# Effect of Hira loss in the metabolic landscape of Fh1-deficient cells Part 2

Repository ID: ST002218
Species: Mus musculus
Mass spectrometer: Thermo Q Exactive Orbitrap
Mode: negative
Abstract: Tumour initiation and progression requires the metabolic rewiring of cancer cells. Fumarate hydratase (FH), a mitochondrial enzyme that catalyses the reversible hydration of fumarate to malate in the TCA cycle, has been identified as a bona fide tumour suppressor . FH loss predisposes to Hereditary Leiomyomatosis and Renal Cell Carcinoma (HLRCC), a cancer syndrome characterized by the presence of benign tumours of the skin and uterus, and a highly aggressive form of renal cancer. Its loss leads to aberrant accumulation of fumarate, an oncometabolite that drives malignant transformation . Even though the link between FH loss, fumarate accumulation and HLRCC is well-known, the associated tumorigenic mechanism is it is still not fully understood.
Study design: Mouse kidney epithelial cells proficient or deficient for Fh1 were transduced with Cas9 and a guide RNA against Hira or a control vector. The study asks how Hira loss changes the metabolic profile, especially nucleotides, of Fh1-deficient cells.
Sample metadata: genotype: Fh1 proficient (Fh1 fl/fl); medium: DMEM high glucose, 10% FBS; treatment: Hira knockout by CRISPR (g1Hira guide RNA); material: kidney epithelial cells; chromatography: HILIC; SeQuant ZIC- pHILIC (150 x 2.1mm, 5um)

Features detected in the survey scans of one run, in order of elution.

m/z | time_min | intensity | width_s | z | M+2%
302.101 | 9.78 | 5.1e5 | 14 | 1 | -
162.077 | 9.78 | 2.9e5 | 10 | - | -
316.117 | 9.78 | 2.8e5 | 14 | - | -
137.036 | 9.78 | 2.3e5 | 35 | - | -
241.145 | 9.78 | 2.2e5 | 36 | - | -
187.061 | 9.78 | 1.5e5 | 41 | - | -
769.285 | 9.78 | 1.4e5 | 8 | - | -
107.050 | 9.78 | 1.4e5 | 130 | - | -
154.037 | 9.78 | 1.4e5 | 35 | - | -
152.044 | 9.78 | 1.3e5 | 16 | - | -
283.114 | 9.78 | 1.2e5 | 10 | - | -
187.097 | 9.78 | 1.1e5 | 25 | - | -
383.107 | 9.78 | 1.0e5 | 10 | - | -
253.988 | 9.78 | 1.0e5 | 25 | - | -
76.970 | 9.78 | 9.8e4 | 33 | - | -
303.096 | 9.78 | 8.9e4 | 10 | - | -
131.059 | 9.78 | 8.4e4 | 10 | - | -
300.119 | 9.78 | 7.5e4 | 7 | - | -
280.081 | 9.78 | 6.6e4 | 15 | - | -
226.049 | 9.80 | 6.2e5 | 13 | - | -
242.080 | 9.80 | 4.9e5 | 14 | - | -
147.030 | 9.80 | 4.7e5 | 66 | - | -
428.110 | 9.80 | 2.5e5 | 8 | - | -
242.104 | 9.80 | 2.0e5 | 64 | - | -
191.020 | 9.80 | 1.9e5 | 22 | - | -
644.270 | 9.80 | 1.7e5 | 10 | - | -
638.216 | 9.80 | 1.7e5 | 11 | - | -
213.017 | 9.80 | 1.4e5 | 14 | - | -
144.067 | 9.80 | 1.3e5 | 35 | - | -
300.086 | 9.80 | 1.2e5 | 11 | - | -
513.199 | 9.80 | 1.2e5 | 11 | - | -
216.088 | 9.80 | 1.2e5 | 38 | - | -
575.199 | 9.80 | 1.2e5 | 11 | - | -
181.027 | 9.80 | 1.1e5 | 16 | - | -
88.049 | 9.80 | 1.1e5 | 41 | - | -
125.001 | 9.80 | 1.1e5 | 14 | - | -
303.145 | 9.80 | 1.0e5 | 24 | - | -
243.088 | 9.80 | 9.4e4 | 36 | - | -
775.338 | 9.80 | 9.1e4 | 6 | - | -
175.061 | 9.80 | 8.1e4 | 31 | - | -
167.011 | 9.80 | 8.1e4 | 4 | - | -
129.031 | 9.80 | 6.6e4 | 25 | - | -
411.166 | 9.82 | 6.5e5 | 15 | 1 | -
238.109 | 9.82 | 4.0e5 | 39 | - | -
110.072 | 9.82 | 2.4e5 | 24 | - | -
230.020 | 9.82 | 2.2e5 | 11 | - | -
192.988 | 9.82 | 1.5e5 | 15 | - | -
598.254 | 9.82 | 1.1e5 | 8 | - | -
78.959 | 9.82 | 1.1e5 | 11 | - | -
269.983 | 9.82 | 9.4e4 | 20 | - | -
198.025 | 9.82 | 8.8e4 | 13 | - | -
211.061 | 9.82 | 8.3e4 | 34 | - | -
136.052 | 9.82 | 7.5e4 | 21 | - | -
534.162 | 9.82 | 7.4e4 | 10 | - | -
123.009 | 9.82 | 6.5e4 | 11 | - | -
239.140 | 9.84 | 6.8e5 | 170 | - | -
103.999 | 9.84 | 5.8e5 | 129 | - | -
155.059 | 9.84 | 3.5e5 | 24 | - | -
93.046 | 9.84 | 2.3e5 | 23 | - | -
86.025 | 9.84 | 2.1e5 | 165 | - | -
174.077 | 9.84 | 9.4e4 | 33 | - | -
341.121 | 9.84 | 9.0e4 | 11 | - | -
307.114 | 9.87 | 1.7e5 | 11 | - | -
146.046 | 9.87 | 1.1e5 | 41 | - | -
95.980 | 9.87 | 9.4e4 | 36 | - | -
394.147 | 9.87 | 8.1e4 | 14 | - | -
423.158 | 9.89 | 1.9e5 | 15 | - | -
127.051 | 9.89 | 1.6e5 | 13 | - | -
154.067 | 9.89 | 1.6e5 | 29 | - | -
301.059 | 9.89 | 1.3e5 | 24 | - | -
354.073 | 9.89 | 1.3e5 | 16 | - | -
200.174 | 9.89 | 8.1e4 | 14 | - | -
428.215 | 9.89 | 7.0e4 | 16 | - | -
131.046 | 9.91 | 1.5e5 | 14 | - | -
392.194 | 9.91 | 1.4e5 | 23 | - | -
303.084 | 9.91 | 9.3e4 | 18 | - | -
108.022 | 9.91 | 8.9e4 | 13 | - | -
260.129 | 9.91 | 8.3e4 | 18 | - | -
309.132 | 9.93 | 6.9e5 | 23 | 1 | -
331.114 | 9.93 | 1.7e5 | 19 | - | -
545.224 | 9.93 | 1.1e5 | 10 | - | -
336.142 | 9.93 | 7.7e4 | 20 | - | -
381.204 | 9.93 | 7.1e4 | 33 | - | -
108.013 | 9.95 | 9.4e5 | 5 | - | -
413.135 | 9.95 | 3.1e5 | 11 | - | -
143.556 | 9.95 | 1.4e5 | 10 | - | -
185.118 | 9.95 | 1.0e5 | 50 | - | -
435.118 | 9.95 | 6.8e4 | 15 | - | -
567.206 | 9.95 | 6.7e4 | 8 | - | -
115.040 | 9.97 | 5.0e5 | 19 | - | -
261.064 | 9.97 | 9.7e4 | 9 | - | -
170.102 | 9.97 | 9.6e4 | 35 | - | -
154.082 | 9.97 | 7.9e4 | 14 | - | -
310.102 | 9.99 | 2.6e5 | 10 | - | -
365.115 | 9.99 | 2.4e5 | 10 | - | -
499.209 | 9.99 | 1.3e5 | 9 | - | -
217.058 | 9.99 | 7.3e4 | 26 | - | -
576.204 | 9.99 | 7.3e4 | 11 | - | -
288.076 | 10.01 | 9.2e5 | 13 | 1 | 4
231.099 | 10.01 | 7.5e5 | 15 | 1 | -
255.009 | 10.01 | 1.5e5 | 11 | - | -
328.028 | 10.01 | 9.0e4 | 16 | - | -
521.190 | 10.01 | 8.4e4 | 10 | - | -
441.104 | 10.01 | 7.6e4 | 6 | - | -
124.040 | 10.01 | 7.5e4 | 30 | - | -
496.117 | 10.01 | 7.5e4 | 6 | - | -
365.150 | 10.03 | 3.3e5 | 20 | - | -
229.083 | 10.03 | 2.0e5 | 28 | - | -
420.119 | 10.03 | 1.8e5 | 10 | - | -
263.082 | 10.03 | 1.4e5 | 9 | - | -
321.096 | 10.03 | 7.5e4 | 11 | - | -
348.097 | 10.03 | 7.0e4 | 11 | - | -
239.014 | 10.05 | 5.4e5 | 9 | - | -
285.064 | 10.05 | 4.4e5 | 11 | - | -
290.092 | 10.05 | 2.6e5 | 11 | - | -
450.103 | 10.05 | 2.2e5 | 10 | - | -
281.978 | 10.05 | 2.2e5 | 10 | - | -
530.189 | 10.05 | 1.3e5 | 10 | - | -
227.972 | 10.05 | 1.3e5 | 11 | - | -
496.152 | 10.05 | 8.7e4 | 11 | - | -
439.060 | 10.05 | 7.6e4 | 10 | - | -
416.066 | 10.05 | 7.1e4 | 9 | - | -
405.192 | 10.05 | 7.0e4 | 23 | - | -
364.119 | 10.05 | 6.9e4 | 8 | - | -
661.191 | 10.05 | 6.6e4 | 8 | - | -
297.056 | 10.08 | 1.9e5 | 13 | - | -
219.187 | 10.08 | 1.3e5 | 45 | - | -
219.167 | 10.08 | 9.6e4 | 19 | - | -
466.168 | 10.08 | 8.1e4 | 19 | - | -
370.016 | 10.08 | 7.2e4 | 8 | - | -
279.007 | 10.08 | 7.1e4 | 9 | - | -
274.021 | 10.08 | 6.7e4 | 16 | - | -
215.033 | 10.10 | 3.7e5 | 5 | - | -
134.895 | 10.10 | 2.4e5 | 5 | - | -
214.071 | 10.10 | 1.7e5 | 96 | - | -
148.005 | 10.10 | 1.1e5 | 13 | - | -
244.999 | 10.10 | 6.8e4 | 23 | - | -
176.044 | 10.12 | 1.7e5 | 20 | - | -
172.958 | 10.12 | 6.7e4 | 15 | - | -
206.047 | 10.14 | 1.4e5 | 10 | - | -
219.184 | 10.14 | 9.6e4 | 25 | - | -
377.143 | 10.14 | 7.6e4 | 14 | - | -
90.971 | 10.14 | 7.3e4 | 23 | - | -
334.106 | 10.16 | 1.9e5 | 6 | - | -
194.906 | 10.16 | 9.2e4 | 15 | - | -
298.047 | 10.16 | 6.8e4 | 8 | - | -
325.126 | 10.18 | 5.0e5 | 8 | 1 | -
322.113 | 10.18 | 3.8e5 | 8 | - | -
276.064 | 10.18 | 3.4e5 | 6 | - | -
487.152 | 10.18 | 1.2e5 | 6 | - | -
101.057 | 10.18 | 6.8e4 | 9 | - | -
300.132 | 10.20 | 4.6e5 | 10 | - | -
319.027 | 10.20 | 3.5e5 | 8 | - | -
327.141 | 10.20 | 2.0e5 | 9 | - | -
176.056 | 10.20 | 1.7e5 | 18 | - | -
331.072 | 10.20 | 1.5e5 | 20 | - | -
292.059 | 10.20 | 1.4e5 | 9 | - | -
457.168 | 10.20 | 1.2e5 | 6 | - | -
245.078 | 10.20 | 1.1e5 | 9 | - | -
158.046 | 10.20 | 8.7e4 | 19 | - | -
94.030 | 10.20 | 7.4e4 | 31 | - | -
402.165 | 10.20 | 7.4e4 | 9 | - | -
94.993 | 10.20 | 6.8e4 | 28 | - | -
379.131 | 10.22 | 2.2e5 | 9 | - | -
547.182 | 10.22 | 9.2e4 | 5 | - | -
73.030 | 10.24 | 8.7e5 | 29 | - | -
336.095 | 10.24 | 2.8e5 | 10 | - | -
241.012 | 10.24 | 2.6e5 | 9 | - | -
504.146 | 10.24 | 1.2e5 | 7 | - | -
385.147 | 10.26 | 2.7e5 | 14 | - | -
692.253 | 10.26 | 2.7e5 | 25 | - | -
75.009 | 10.26 | 2.4e5 | 91 | - | -
315.118 | 10.26 | 1.6e5 | 20 | - | -
143.046 | 10.26 | 1.0e5 | 15 | - | -
149.061 | 10.26 | 1.0e5 | 16 | - | -
145.046 | 10.28 | 8.3e5 | 16 | - | -
145.041 | 10.28 | 6.4e5 | 11 | - | -
145.047 | 10.28 | 5.1e5 | 10 | - | -
145.051 | 10.28 | 4.1e5 | 12 | - | -
200.997 | 10.28 | 1.5e5 | 7 | - | -
497.138 | 10.28 | 1.4e5 | 10 | - | -
84.046 | 10.28 | 1.3e5 | 5 | - | -
231.099 | 10.31 | 5.8e5 | 14 | - | -
115.921 | 10.31 | 3.4e5 | 20 | - | -
459.170 | 10.31 | 3.1e5 | 18 | 1 | -
607.228 | 10.31 | 2.9e5 | 15 | - | -
82.030 | 10.31 | 2.0e5 | 21 | - | -
110.025 | 10.31 | 1.9e5 | 7 | - | -
181.038 | 10.31 | 1.3e5 | 14 | - | -
153.092 | 10.31 | 1.2e5 | 16 | - | -
524.201 | 10.33 | 8.0e5 | 24 | - | -
403.556 | 10.33 | 5.1e5 | 15 | 2 | -
109.041 | 10.33 | 4.5e5 | 15 | - | -
74.991 | 10.33 | 3.0e5 | 9 | - | -
318.077 | 10.33 | 1.3e5 | 11 | - | -
284.268 | 10.35 | 2.2e5 | 5 | - | -
475.147 | 10.35 | 2.2e5 | 16 | - | -
71.014 | 10.35 | 1.7e5 | 11 | - | -
144.030 | 10.35 | 1.3e5 | 10 | - | -
145.071 | 10.37 | 7.6e5 | 11 | - | -
145.015 | 10.37 | 5.7e5 | 12 | - | -
808.120 | 10.37 | 5.3e5 | 11 | - | -
329.087 | 10.37 | 3.3e5 | 17 | - | -
254.698 | 10.37 | 1.8e5 | 4 | - | -
93.019 | 10.37 | 1.7e5 | 97 | - | -
149.097 | 10.37 | 1.3e5 | 49 | - | -
243.039 | 10.39 | 7.1e5 | 19 | - | -
188.068 | 10.39 | 4.6e5 | 15 | - | -
97.041 | 10.39 | 2.8e5 | 14 | - | -
307.115 | 10.39 | 2.7e5 | 9 | - | -
272.089 | 10.39 | 2.3e5 | 9 | - | -
509.100 | 10.39 | 1.3e5 | 14 | - | -
244.987 | 10.39 | 1.2e5 | 10 | - | -
228.099 | 10.39 | 1.1e5 | 10 | - | -
182.987 | 10.39 | 9.9e4 | 16 | - | -
145.032 | 10.41 | 1.6e5 | 9 | - | -
197.055 | 10.41 | 1.1e5 | 43 | - | -
106.017 | 10.41 | 1.0e5 | 4 | - | -
126.020 | 10.41 | 1.0e5 | 6 | - | -
643.198 | 10.41 | 9.6e4 | 11 | - | -
627.221 | 10.41 | 9.6e4 | 14 | - | -
180.067 | 10.41 | 9.1e4 | 34 | - | -
481.164 | 10.43 | 9.2e5 | 23 | 1 | -
73.030 | 10.43 | 9.0e5 | 9 | - | -
114.020 | 10.43 | 5.0e5 | 10 | - | -
248.033 | 10.43 | 4.9e5 | 14 | - | -
649.216 | 10.43 | 2.0e5 | 13 | - | -
230.022 | 10.43 | 1.8e5 | 10 | - | -
525.204 | 10.43 | 1.6e5 | 13 | - | -
365.135 | 10.43 | 1.5e5 | 9 | - | -
208.057 | 10.43 | 1.3e5 | 10 | - | -
96.960 | 10.43 | 1.3e5 | 20 | - | -
809.122 | 10.43 | 1.3e5 | 12 | - | -
85.004 | 10.43 | 8.0e4 | 18 | - | -
159.103 | 10.43 | 7.9e4 | 18 | - | -
138.020 | 10.45 | 9.3e5 | 17 | - | -
277.115 | 10.45 | 4.6e5 | 11 | - | -
145.086 | 10.45 | 1.7e5 | 16 | - | -
95.025 | 10.45 | 1.6e5 | 24 | - | -
341.109 | 10.45 | 8.2e4 | 14 | - | -
159.030 | 10.45 | 7.1e4 | 8 | - | -
568.241 | 10.45 | 6.7e4 | 13 | - | -
158.046 | 10.45 | 6.6e4 | 4 | - | -
113.036 | 10.47 | 7.5e5 | 11 | - | -
265.021 | 10.47 | 5.9e5 | 28 | - | -
96.009 | 10.47 | 4.3e5 | 174 | - | -
433.072 | 10.47 | 1.9e5 | 26 | - | -
735.290 | 10.47 | 1.6e5 | 11 | - | -
188.104 | 10.47 | 1.5e5 | 10 | - | -
222.122 | 10.47 | 7.2e4 | 46 | - | -
167.035 | 10.47 | 6.9e4 | 29 | - | -
693.256 | 10.47 | 6.9e4 | 15 | - | -
132.043 | 10.47 | 6.7e4 | 6 | - | -
117.019 | 10.49 | 6.4e5 | 29 | - | -
299.097 | 10.49 | 5.3e5 | 10 | 1 | -
308.058 | 10.49 | 3.6e5 | 43 | - | -
476.109 | 10.49 | 1.9e5 | 16 | - | -
166.051 | 10.49 | 1.6e5 | 38 | - | -
467.148 | 10.49 | 1.4e5 | 8 | - | -
311.100 | 10.49 | 1.3e5 | 8 | - | -
173.082 | 10.49 | 9.2e4 | 24 | - | -
376.119 | 10.49 | 9.0e4 | 30 | - | -
416.084 | 10.49 | 8.2e4 | 10 | - | -
224.988 | 10.49 | 8.0e4 | 6 | - | -
203.021 | 10.49 | 7.9e4 | 23 | - | -
149.043 | 10.49 | 7.5e4 | 28 | - | -
219.184 | 10.49 | 6.7e4 | 15 | - | -
567.238 | 10.51 | 2.4e5 | 16 | - | -
193.035 | 10.51 | 2.1e5 | 16 | - | -
342.135 | 10.51 | 1.6e5 | 13 | - | -
383.194 | 10.51 | 1.5e5 | 18 | - | -
230.040 | 10.51 | 1.4e5 | 13 | - | -
510.186 | 10.51 | 8.6e4 | 10 | - | -
97.030 | 10.51 | 7.2e4 | 19 | - | -
73.030 | 10.54 | 8.2e5 | 19 | 1 | -
487.179 | 10.54 | 2.9e5 | 18 | 1 | -
644.161 | 10.54 | 1.1e5 | 10 | - | -
158.082 | 10.54 | 8.8e4 | 24 | - | -
200.174 | 10.54 | 6.6e4 | 18 | - | -
319.027 | 10.56 | 4.7e5 | 18 | - | -
335.095 | 10.56 | 2.2e5 | 11 | - | -
322.113 | 10.56 | 1.7e5 | 15 | - | -
229.044 | 10.58 | 9.5e4 | 14 | - | -
266.088 | 10.58 | 7.4e4 | 9 | - | -
249.055 | 10.60 | 8.5e5 | 14 | 1 | 5
271.037 | 10.62 | 7.1e4 | 8 | - | -
334.106 | 10.64 | 2.9e5 | 11 | - | -
207.036 | 10.64 | 1.8e5 | 10 | - | -
219.167 | 10.64 | 9.6e4 | 13 | - | -
241.217 | 10.64 | 8.0e4 | 16 | - | -
166.041 | 10.64 | 7.4e4 | 24 | - | -
250.174 | 10.64 | 7.2e4 | 13 | - | -
356.088 | 10.64 | 6.5e4 | 6 | - | -
206.047 | 10.66 | 1.6e5 | 10 | - | -
172.958 | 10.66 | 1.1e5 | 9 | - | -
94.030 | 10.66 | 8.3e4 | 28 | - | -
250.037 | 10.66 | 7.6e4 | 9 | - | -
125.061 | 10.66 | 7.4e4 | 20 | - | -
96.977 | 10.66 | 7.0e4 | 23 | - | -
85.030 | 10.68 | 5.2e5 | 91 | - | -
686.100 | 10.68 | 1.2e5 | 9 | - | -
76.970 | 10.68 | 9.7e4 | 23 | - | -
514.107 | 10.68 | 8.4e4 | 5 | - | -
100.004 | 10.68 | 8.2e4 | 41 | - | -
377.143 | 10.68 | 8.1e4 | 9 | - | -
262.145 | 10.68 | 7.4e4 | 23 | - | -
140.919 | 10.68 | 7.0e4 | 11 | - | -
381.204 | 10.68 | 6.6e4 | 16 | - | -
103.999 | 10.70 | 4.7e5 | 56 | - | -
238.109 | 10.70 | 3.7e5 | 24 | 1 | -
194.906 | 10.70 | 2.7e5 | 11 | - | -
154.037 | 10.70 | 1.5e5 | 18 | - | -
557.144 | 10.70 | 1.5e5 | 8 | - | -
264.109 | 10.70 | 1.5e5 | 10 | - | -
226.109 | 10.70 | 1.4e5 | 23 | - | -
227.093 | 10.70 | 1.3e5 | 16 | - | -
135.030 | 10.70 | 1.3e5 | 24 | - | -
368.038 | 10.70 | 1.3e5 | 8 | - | -
174.077 | 10.70 | 1.0e5 | 20 | - | -
223.109 | 10.70 | 9.9e4 | 11 | - | -
187.098 | 10.70 | 9.4e4 | 19 | - | -
331.556 | 10.70 | 9.2e4 | 8 | - | -
170.102 | 10.70 | 8.4e4 | 15 | - | -
294.069 | 10.70 | 8.1e4 | 5 | - | -
250.104 | 10.70 | 7.8e4 | 6 | - | -
444.034 | 10.70 | 7.5e4 | 5 | - | -
404.105 | 10.70 | 7.4e4 | 13 | - | -
274.141 | 10.70 | 7.2e4 | 6 | - | -
227.129 | 10.70 | 6.7e4 | 14 | - | -
142.917 | 10.70 | 6.7e4 | 13 | - | -
224.093 | 10.70 | 6.6e4 | 16 | - | -
285.135 | 10.72 | 7.1e5 | 19 | 1 | -
293.176 | 10.72 | 5.8e5 | 20 | 1 | -
309.110 | 10.72 | 5.6e5 | 8 | 1 | 11
321.131 | 10.72 | 4.8e5 | 9 | 1 | -
278.001 | 10.72 | 4.4e5 | 8 | - | -
116.929 | 10.72 | 4.0e5 | 21 | - | -
164.035 | 10.72 | 3.4e5 | 13 | - | -
284.099 | 10.72 | 3.0e5 | 10 | - | -
404.189 | 10.72 | 2.9e5 | 11 | 1 | -
159.066 | 10.72 | 2.0e5 | 170 | - | -
78.919 | 10.72 | 2.0e5 | 13 | - | -
189.077 | 10.72 | 1.8e5 | 24 | - | -
293.079 | 10.72 | 1.8e5 | 5 | - | -
201.077 | 10.72 | 1.8e5 | 16 | - | -
244.119 | 10.72 | 1.8e5 | 24 | - | -
170.082 | 10.72 | 1.4e5 | 15 | - | -
302.055 | 10.72 | 1.3e5 | 6 | - | -
166.023 | 10.72 | 9.2e4 | 23 | - | -
259.057 | 10.72 | 9.2e4 | 6 | - | -
223.994 | 10.72 | 8.6e4 | 6 | - | -
185.046 | 10.72 | 8.4e4 | 11 | - | -
269.103 | 10.72 | 8.1e4 | 9 | - | -
200.023 | 10.72 | 8.0e4 | 6 | - | -
386.183 | 10.72 | 8.0e4 | 14 | - | -
496.110 | 10.72 | 7.7e4 | 9 | - | -
260.129 | 10.72 | 7.0e4 | 11 | - | -
486.246 | 10.72 | 6.8e4 | 6 | - | -
201.041 | 10.72 | 6.6e4 | 14 | - | -
231.060 | 10.75 | 5.0e5 | 6 | - | -
188.093 | 10.75 | 4.3e5 | 9 | - | -
286.061 | 10.75 | 4.0e5 | 9 | - | -
305.099 | 10.75 | 4.0e5 | 7 | - | -
72.009 | 10.75 | 3.8e5 | 9 | - | -
286.115 | 10.75 | 2.9e5 | 9 | - | -
80.917 | 10.75 | 2.8e5 | 11 | - | -
139.007 | 10.75 | 2.6e5 | 10 | - | -
242.104 | 10.75 | 2.5e5 | 7 | - | -
241.145 | 10.75 | 2.4e5 | 18 | - | -
315.124 | 10.75 | 2.4e5 | 7 | - | -
331.072 | 10.75 | 2.1e5 | 9 | - | -
434.135 | 10.75 | 2.0e5 | 7 | - | -
187.061 | 10.75 | 1.9e5 | 11 | - | -
215.056 | 10.75 | 1.8e5 | 12 | - | -
539.147 | 10.75 | 1.8e5 | 7 | - | -
446.152 | 10.75 | 1.8e5 | 6 | - | -
216.088 | 10.75 | 1.7e5 | 11 | - | -
223.028 | 10.75 | 1.6e5 | 31 | - | -
143.035 | 10.75 | 1.5e5 | 31 | - | -
326.125 | 10.75 | 1.4e5 | 7 | - | -
303.146 | 10.75 | 1.4e5 | 11 | - | -
175.061 | 10.75 | 1.3e5 | 15 | - | -
92.026 | 10.75 | 1.3e5 | 25 | - | -
219.164 | 10.75 | 1.2e5 | 34 | - | -
229.072 | 10.75 | 1.1e5 | 11 | - | -
95.980 | 10.75 | 1.1e5 | 19 | - | -
333.060 | 10.75 | 1.0e5 | 7 | - | -
675.123 | 10.75 | 1.0e5 | 5 | - | -
455.084 | 10.75 | 9.8e4 | 5 | - | -
211.061 | 10.75 | 9.4e4 | 20 | - | -
105.032 | 10.75 | 9.0e4 | 5 | - | -
307.167 | 10.75 | 8.6e4 | 18 | - | -
202.012 | 10.75 | 7.9e4 | 6 | - | -
426.036 | 10.75 | 7.8e4 | 6 | - | -
170.028 | 10.75 | 7.4e4 | 29 | - | -
157.051 | 10.77 | 4.0e5 | 21 | - | -
217.064 | 10.77 | 3.9e5 | 6 | - | -
329.124 | 10.77 | 2.4e5 | 23 | 1 | -
243.028 | 10.77 | 2.2e5 | 6 | - | -
421.158 | 10.77 | 2.1e5 | 7 | - | -
